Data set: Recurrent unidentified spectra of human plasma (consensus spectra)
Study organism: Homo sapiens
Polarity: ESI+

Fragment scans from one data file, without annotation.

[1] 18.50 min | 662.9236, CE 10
mz | 552.235 | 552.970 | 659.923 | 660.124 | 660.321 | 662.924
abundance | 1 | 1 | 2 | 1 | 2 | 100

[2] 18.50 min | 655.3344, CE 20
mz | 70.063 | 86.094 | 104.051 | 155.079 | 263.137 | 464.213 | 488.229 | 488.563 | 488.897 | 515.276 | 515.610 | 515.945 | 539.587 | 539.922 | 540.256 | 540.590 | 552.971 | 577.275 | 577.776 | 655.333
abundance | 27 | 24 | 11 | 6 | 13 | 5 | 25 | 21 | 9 | 12 | 9 | 4 | 100 | 87 | 42 | 15 | 4 | 12 | 7 | 9

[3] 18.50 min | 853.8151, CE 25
mz | 74.060 | 120.081 | 221.128 | 222.132 | 232.141 | 249.124 | 306.145
abundance | 4 | 11 | 100 | 12 | 20 | 20 | 4

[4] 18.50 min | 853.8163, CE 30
mz | 74.061 | 84.081 | 101.072 | 120.081 | 129.103 | 176.107 | 177.103 | 184.072 | 187.072 | 221.129 | 222.133 | 232.141 | 249.124
abundance | 6 | 7 | 7 | 24 | 12 | 4 | 6 | 6 | 7 | 100 | 13 | 37 | 12

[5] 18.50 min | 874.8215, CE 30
mz | 74.061 | 101.072 | 120.081 | 129.103 | 176.108 | 177.103 | 187.072 | 221.129 | 222.133 | 232.141 | 249.124 | 306.145
abundance | 6 | 6 | 21 | 5 | 5 | 7 | 5 | 100 | 12 | 31 | 13 | 4

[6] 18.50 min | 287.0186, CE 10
mz | 222.899 | 222.991 | 234.017 | 240.910 | 241.001 | 241.014 | 244.974 | 245.938 | 245.976 | 246.008 | 247.013 | 251.164 | 259.024 | 262.983 | 263.000 | 264.021 | 265.023 | 269.009 | 287.019
abundance | 3 | 1 | 1 | 4 | 1 | 1 | 3 | 2 | 1 | 1 | 1 | 1 | 1 | 2 | 2 | 1 | 1 | 3 | 100

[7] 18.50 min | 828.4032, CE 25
mz | 70.062 | 80.945 | 110.068 | 135.000 | 263.137 | 264.140 | 440.673 | 441.174 | 441.676 | 464.212 | 537.708 | 546.713 | 547.214 | 547.716 | 596.247 | 596.749 | 597.250 | 755.872 | 756.122 | 756.372 | 762.870 | 763.373 | 772.415 | 791.637 | 792.140 | 792.389 | 814.955 | 815.457 | 821.144 | 823.902 | 824.149 | 824.402 | 824.650 | 824.899 | 825.151 | 828.403
abundance | 13 | 2 | 2 | 3 | 28 | 4 | 30 | 14 | 4 | 2 | 3 | 13 | 8 | 2 | 16 | 10 | 3 | 2 | 3 | 3 | 2 | 2 | 2 | 2 | 2 | 2 | 10 | 8 | 2 | 7 | 14 | 15 | 9 | 6 | 3 | 100

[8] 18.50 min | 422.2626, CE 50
mz | 56.965 | 57.070 | 84.081 | 110.071 | 121.028 | 192.910 | 197.012 | 210.921 | 241.917 | 241.955 | 257.912 | 266.184 | 285.945 | 290.994 | 303.955 | 309.005 | 312.931 | 334.983 | 352.995 | 394.231 | 395.234 | 422.262
abundance | 4 | 2 | 1 | 2 | 4 | 5 | 2 | 5 | 3 | 2 | 4 | 13 | 6 | 2 | 1 | 2 | 3 | 2 | 2 | 27 | 3 | 100

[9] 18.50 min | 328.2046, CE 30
mz | 72.081 | 80.948 | 84.960 | 89.060 | 90.063 | 90.091 | 98.984 | 133.086 | 134.060 | 264.872 | 283.263 | 286.921
abundance | 27 | 5 | 5 | 100 | 10 | 6 | 4 | 24 | 15 | 6 | 10 | 4

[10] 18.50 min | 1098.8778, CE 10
mz | 69.028 | 178.224 | 183.877 | 192.888 | 211.219 | 309.222 | 330.120 | 375.272 | 406.210 | 428.917 | 512.085 | 597.105 | 771.415 | 833.785 | 882.626 | 971.805 | 1044.662 | 1074.547 | 1093.889 | 1098.878
abundance | 1 | 2 | 1 | 1 | 1 | 1 | 1 | 1 | 1 | 1 | 1 | 1 | 1 | 1 | 1 | 1 | 1 | 1 | 1 | 100

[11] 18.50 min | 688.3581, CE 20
mz | 263.137 | 464.213 | 527.740 | 528.240 | 539.586 | 539.922 | 567.836 | 568.332 | 577.274 | 577.775 | 578.277 | 651.588 | 683.854 | 684.105 | 684.604 | 688.357
abundance | 6 | 2 | 3 | 1 | 2 | 2 | 3 | 1 | 12 | 6 | 2 | 1 | 2 | 1 | 1 | 100

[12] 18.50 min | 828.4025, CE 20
mz | 70.062 | 80.945 | 263.137 | 440.672 | 441.174 | 546.713 | 547.216 | 596.246 | 596.748 | 763.122 | 814.953 | 815.458 | 821.141 | 821.394 | 823.903 | 824.150 | 824.401 | 824.651 | 824.898 | 828.403
abundance | 1 | 1 | 5 | 7 | 3 | 2 | 1 | 4 | 2 | 1 | 1 | 1 | 1 | 2 | 2 | 4 | 6 | 4 | 3 | 100
